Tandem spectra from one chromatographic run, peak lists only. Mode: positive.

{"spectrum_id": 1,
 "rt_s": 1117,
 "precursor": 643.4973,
 "peaks": [[420.655, 56], [511.366, 40], [528.772, 43], [542.712, 70], [544.706, 54], [564.899, 43], [568.994, 41], [596.105, 55], [599.197, 100], [601.554, 48], [603.767, 47], [606.601, 57], [608.898, 39], [612.184, 40]]}

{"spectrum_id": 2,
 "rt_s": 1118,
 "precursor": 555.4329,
 "peaks": [[362.916, 96], [455.170, 100], [456.140, 73], [472.334, 48], [491.334, 52], [498.123, 53], [504.242, 54], [510.690, 74], [520.445, 49], [527.056, 69], [531.197, 60], [532.586, 51], [537.401, 68], [546.741, 78]]}

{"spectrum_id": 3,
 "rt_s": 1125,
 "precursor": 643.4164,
 "peaks": [[449.174, 48], [551.816, 64], [571.335, 96], [581.806, 51], [583.053, 80], [597.510, 68], [599.270, 60], [600.243, 54], [600.811, 68], [609.221, 47], [609.930, 60], [613.210, 53], [621.685, 100], [630.877, 58]]}

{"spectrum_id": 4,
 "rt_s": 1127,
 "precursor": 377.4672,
 "peaks": [[141.109, 15], [157.090, 17], [159.058, 52], [171.061, 33], [183.200, 12], [197.158, 19], [209.158, 14], [211.063, 19], [249.169, 16], [250.124, 21], [251.138, 100], [293.204, 57], [294.194, 13], [321.174, 13]]}

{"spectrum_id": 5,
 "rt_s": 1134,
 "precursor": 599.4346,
 "peaks": [[336.741, 38], [395.085, 37], [445.428, 38], [449.085, 26], [533.647, 36], [536.286, 30], [538.684, 39], [540.265, 39], [555.348, 100], [576.809, 61], [587.394, 60], [590.725, 57], [592.116, 33], [594.828, 26]]}

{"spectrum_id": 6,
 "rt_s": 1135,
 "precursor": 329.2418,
 "peaks": [[109.110, 8], [133.147, 11], [199.026, 100], [200.097, 10], [216.959, 9], [229.085, 6], [231.075, 59], [232.028, 17], [237.115, 6], [248.053, 8], [283.013, 21], [307.273, 6], [311.102, 17], [311.773, 12]]}

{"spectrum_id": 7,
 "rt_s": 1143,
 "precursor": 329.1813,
 "peaks": [[127.115, 27], [165.959, 10], [172.209, 20], [173.959, 8], [191.115, 32], [198.928, 27], [219.084, 38], [230.955, 5], [231.148, 12], [241.178, 31], [255.184, 45], [267.209, 25], [309.209, 100], [311.239, 15]]}

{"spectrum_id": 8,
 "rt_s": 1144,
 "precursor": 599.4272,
 "peaks": [[293.303, 55], [301.272, 91], [307.265, 64], [320.366, 66], [419.741, 67], [420.211, 100], [453.459, 49], [502.518, 76], [528.835, 65], [543.397, 51], [554.308, 51], [555.054, 61], [581.740, 59], [582.616, 52]]}

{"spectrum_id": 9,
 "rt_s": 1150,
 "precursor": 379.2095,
 "peaks": [[145.035, 35], [157.079, 48], [159.101, 55], [160.069, 21], [171.086, 81], [172.145, 18], [199.121, 25], [211.131, 21], [251.145, 29], [253.134, 100], [255.149, 20], [293.200, 21], [295.223, 92], [309.204, 35]]}

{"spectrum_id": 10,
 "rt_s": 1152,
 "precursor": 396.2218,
 "peaks": [[199.055, 25], [213.138, 23], [227.207, 18], [253.179, 67], [269.145, 18], [271.122, 53], [311.181, 27], [325.131, 18], [337.282, 80], [363.325, 100], [364.239, 19], [377.250, 50], [378.334, 61], [379.290, 22]]}

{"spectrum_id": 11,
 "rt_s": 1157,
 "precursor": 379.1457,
 "peaks": [[145.019, 32], [157.149, 36], [159.046, 27], [171.042, 41], [201.103, 28], [215.210, 27], [251.146, 41], [253.128, 69], [295.187, 47], [307.268, 32], [309.243, 100], [320.929, 28], [331.897, 30], [363.370, 34]]}

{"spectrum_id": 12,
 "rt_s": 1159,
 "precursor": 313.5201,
 "peaks": [[109.064, 29], [123.062, 100], [137.165, 53], [139.151, 28], [148.991, 39], [153.991, 39], [165.010, 37], [238.242, 50], [253.053, 70], [257.266, 74], [258.148, 49], [289.148, 60], [295.241, 25], [296.743, 41]]}

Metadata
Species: Fungi
Acquired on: amaZon X
Preparation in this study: Crude extracts of fungal strains in pure culture analysed by UPLC-ESI-MS/MS on an amaZon X ion trap.
Material: crude extract of pure fungal culture
Setting: root endosphere isolate
Method: UPLC-ESI-MS/MS, amaZon X
Data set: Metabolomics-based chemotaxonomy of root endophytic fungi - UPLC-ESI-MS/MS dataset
